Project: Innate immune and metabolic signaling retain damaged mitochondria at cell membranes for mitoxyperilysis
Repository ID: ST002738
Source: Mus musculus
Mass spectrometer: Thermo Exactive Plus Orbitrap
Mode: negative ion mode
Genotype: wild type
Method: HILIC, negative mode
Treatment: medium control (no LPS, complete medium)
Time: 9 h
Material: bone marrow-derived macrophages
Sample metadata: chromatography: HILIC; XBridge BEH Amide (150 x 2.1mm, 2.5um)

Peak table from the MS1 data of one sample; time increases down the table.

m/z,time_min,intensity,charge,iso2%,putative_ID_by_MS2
298.9428,2.15,1.3e7,1,4,
188.9863,2.23,2.2e6,1,3,C6H5O5S-
187.0070,2.28,1.7e7,1,4,
172.9914,2.28,7.4e6,1,4,C6H6O4S [M-H]-
293.1790,2.28,3.5e6,1,3,
353.0489,2.28,3.4e6,1,3,
309.1740,2.28,1.3e6,1,-,
265.1476,2.32,9.5e6,1,4,
168.9894,2.32,5.0e6,1,-,
465.3042,2.36,3.4e6,1,4,
212.9792,2.36,1.3e6,1,-,
126.9050,2.44,1.9e6,-,-,
273.1269,2.44,1.3e6,2,-,
165.0227,2.48,7.6e6,1,4,C5H9O4S-
277.0174,2.57,6.0e6,1,4,C13H9O5S-
339.1999,2.61,1.8e6,1,4,
325.1843,2.65,3.8e6,1,4,
82.9539,2.65,1.3e6,-,-,
311.1686,2.69,4.9e6,1,3,
297.1529,2.73,1.8e6,1,3,C16H25O3S-
112.9856,2.90,5.7e6,1,-,
68.9953,2.90,1.6e6,1,-,
307.0974,3.19,1.1e8,1,2,C19H15O4-
353.0488,3.19,1.5e6,1,3,
110.9757,3.23,1.3e7,1,4,
250.1447,3.39,2.3e6,1,-,
146.9660,3.60,2.0e6,-,-,
233.1545,3.76,1.4e6,1,-,
205.1597,3.85,3.8e6,1,-,
239.0596,4.01,1.3e6,1,8,
165.0557,4.42,3.3e6,1,-,
61.9878,4.46,9.0e7,-,-,
283.1102,4.50,2.8e6,1,-,
207.0121,4.54,2.6e6,1,1,C10H7O3S-
185.0278,4.54,1.2e6,1,-,C8H9O3S-
371.0595,4.62,8.7e6,1,4,
171.0122,4.62,2.7e6,1,3,
133.9918,4.71,1.3e6,1,3,
283.2641,4.75,1.2e7,1,1,
388.2527,4.79,2.4e6,1,3,
390.2683,4.79,1.6e6,1,5,
362.2371,4.83,1.6e6,1,4,
255.2328,4.91,2.6e7,1,1,
353.0490,5.20,1.1e9,-,-,
129.0558,5.20,4.1e8,-,-,
80.9165,5.20,2.1e8,-,-,
78.9186,5.20,2.0e8,-,-,
149.0608,5.20,6.1e7,-,-,
277.0175,5.20,5.3e7,1,-,
115.0401,5.20,4.8e7,-,-,
157.1234,5.20,4.0e7,1,-,C9H17O2-
773.5373,5.20,3.5e7,-,-,
94.9808,5.20,2.9e7,-,-,
747.5202,5.20,2.1e7,1,-,
248.0799,5.20,1.8e7,-,-,
745.5044,5.20,1.3e7,-,-,
171.1391,5.20,1.1e7,1,-,
253.1444,5.20,9.8e6,1,-,
115.0764,5.20,8.3e6,-,-,
185.1183,5.20,6.9e6,-,-,
143.1078,5.20,6.2e6,-,-,
209.1546,5.20,5.6e6,-,-,
101.0608,5.20,5.4e6,-,-,
143.0714,5.20,4.7e6,-,-,
719.4891,5.20,4.1e6,-,-,
194.0446,5.20,3.9e6,-,-,
201.1133,5.20,3.9e6,-,-,
171.1027,5.20,3.7e6,-,-,
241.0722,5.20,3.5e6,-,-,
87.0450,5.20,3.4e6,-,-,
775.5527,5.20,2.6e6,-,-,
179.0714,5.20,2.6e6,-,-,
79.9568,5.20,2.5e6,-,-,
180.0336,5.20,2.4e6,-,-,
99.0451,5.20,2.2e6,-,-,
267.0905,5.20,2.1e6,-,-,
145.0506,5.20,1.8e6,-,-,
215.9992,5.20,1.2e6,-,-,
165.0558,5.24,3.1e7,-,-,
121.0295,5.24,2.9e7,-,-,
255.2329,5.24,1.9e7,1,1,
297.1344,5.24,1.9e7,-,-,C15H21O6-
131.0714,5.24,1.8e7,-,-,
481.2569,5.24,1.6e7,1,-,
87.0086,5.24,1.0e7,-,-,
73.0291,5.24,7.8e6,-,-,
357.1555,5.24,5.0e6,-,-,
145.0871,5.24,4.5e6,-,-,
271.2276,5.24,4.0e6,-,-,
484.2759,5.24,3.7e6,-,-,
249.1131,5.24,3.4e6,-,-,
512.3069,5.24,3.4e6,-,-,
463.2647,5.24,3.3e6,2,-,
449.2493,5.24,2.7e6,2,-,
137.0244,5.24,2.6e6,-,-,
508.2755,5.24,2.5e6,-,-,
157.0871,5.24,2.5e6,-,-,
216.9812,5.24,2.4e6,-,-,
173.1183,5.24,2.4e6,-,-,
370.2785,5.24,2.3e6,-,-,
462.2569,5.24,2.3e6,2,-,
299.2591,5.24,2.1e6,-,-,
159.0663,5.24,1.9e6,-,-,
455.2412,5.24,1.6e6,-,-,
371.0596,5.24,1.5e6,1,-,
187.0977,5.24,1.5e6,-,-,
185.0819,5.24,1.4e6,-,-,
239.0595,5.24,1.4e6,-,-,
157.0506,5.24,1.2e6,-,-,
885.5533,5.28,9.4e7,1,26,
883.5382,5.28,4.6e7,1,-,
116.9286,5.28,2.4e7,-,-,
857.5230,5.28,2.3e7,1,-,
307.1122,5.28,3.6e6,-,-,
881.5226,5.28,3.4e6,1,-,
871.5386,5.28,2.6e6,1,-,
873.5546,5.28,2.1e6,1,-,
810.5321,5.28,1.7e6,1,-,
847.5749,5.28,1.5e6,1,-,
855.5074,5.28,1.3e6,-,-,
861.5541,5.31,4.9e7,1,16,C45H83O13P [M-H]-
835.5368,5.31,1.2e7,1,14,PI 34:1; C43H81O13P [M-H]-
859.5391,5.31,1.2e7,1,-,
833.5213,5.31,7.9e6,1,-,
788.5485,5.31,6.0e6,1,11,
283.2642,5.31,5.8e6,1,-,
760.5172,5.31,5.6e6,1,9,C40H76NO10P [M-H]-
786.5325,5.31,5.1e6,1,-,
117.9287,5.31,3.0e6,1,-,
847.5392,5.31,1.5e6,1,-,
807.5059,5.31,1.3e6,1,25,
812.5486,5.31,1.3e6,1,-,
758.5019,5.31,1.3e6,1,-,
129.0194,5.35,1.2e7,1,1,C5H5O4-
85.0293,5.35,9.6e6,1,-,
307.0977,5.35,4.5e6,1,-,C19H15O4-
121.0408,5.39,1.3e6,-,-,
141.0170,5.47,2.8e6,-,-,
61.9878,5.60,3.7e7,-,-,
115.0401,5.68,2.0e6,1,-,
80.9165,6.05,1.6e7,-,-,
78.9186,6.05,1.6e7,-,-,
122.9758,6.89,3.5e6,1,4,
169.8495,7.26,1.3e6,-,-,
80.9165,7.30,1.9e8,-,-,
78.9186,7.30,1.8e8,-,-,
160.8429,7.30,1.9e6,-,-,
180.8420,7.30,1.6e6,-,-,
178.8441,7.30,1.5e6,-,-,
182.8248,7.30,1.3e6,-,-,
277.0173,7.34,2.3e6,1,3,
166.0180,7.63,2.2e6,1,3,
129.0557,7.75,4.8e7,1,-,C6H9O3-
161.0245,7.83,2.6e6,1,-,
353.0490,7.91,4.6e7,1,4,
177.0325,8.03,1.3e6,-,-,
115.0401,8.07,1.6e7,-,-,C5H7O3-
80.9166,8.07,2.0e6,-,-,
78.9186,8.07,1.9e6,-,-,
117.0558,8.36,2.0e6,1,-,
332.0591,8.77,3.6e6,1,36,
134.8655,8.77,2.7e6,-,-,
192.0667,8.94,8.1e6,1,-,
333.1111,8.98,2.3e6,1,28,
195.8110,9.02,1.6e6,1,-,
92.9280,9.14,7.8e6,-,-,
94.9250,9.14,5.3e6,-,-,
197.8080,9.18,2.1e6,-,-,
192.0490,9.30,3.1e7,1,4,C10H10NOS-
333.0915,9.30,2.1e7,1,4,Penicillin G; C16H18N2O4S [M-H]-
172.9915,9.30,5.8e6,1,2,C6H5O4S-
289.1015,9.30,5.3e6,1,3,C15H17N2O2S-
369.0682,9.30,2.7e6,1,32,C16H18N2O4S [M+Cl]-
166.0510,9.30,1.5e6,1,-,Pyridoxal; C8H9NO3 [M-H]-
129.0194,9.34,2.1e7,1,1,
85.0293,9.34,1.7e7,1,-,
116.9286,9.34,9.8e6,-,-,
131.0350,9.34,1.4e6,1,-,C5H7O4-
94.9808,9.42,1.5e6,-,-,
861.5544,9.46,2.4e6,1,22,C45H83O13P [M-H]-
835.5369,9.54,2.9e6,1,10,PI 34:1; C43H81O13P [M-H]-
555.2735,9.54,1.7e6,1,-,LPG 22:6; C28H45O9P [M-H]-
178.0511,9.58,8.7e6,1,-,
509.2881,9.67,1.5e7,1,3,
303.1383,9.67,1.9e6,1,-,C13H23N2O4S-
115.0401,9.71,3.0e7,1,-,C5H7O3-
279.0808,9.71,7.3e6,1,3,
87.0086,9.71,1.4e6,-,-,
128.0177,9.74,1.9e6,-,-,
117.0558,9.79,4.6e6,1,-,C5H9O3-
73.0291,9.87,1.8e6,-,-,
481.2570,9.87,1.7e6,1,-,LPG 16:1; C22H43O9P [M-H]-
332.0590,9.91,1.5e6,1,31,
190.0544,9.95,1.2e7,1,-,N-acetyl-dl-methionine; C7H13NO3S [M-H]-
134.8947,9.99,9.6e6,-,-,
136.8918,9.99,3.3e6,-,-,
192.0337,9.99,1.4e6,1,3,C6H10NO4S-
321.0948,10.19,5.3e6,1,7,
307.1122,10.23,1.5e6,1,3,
737.5391,10.35,1.5e7,1,31,
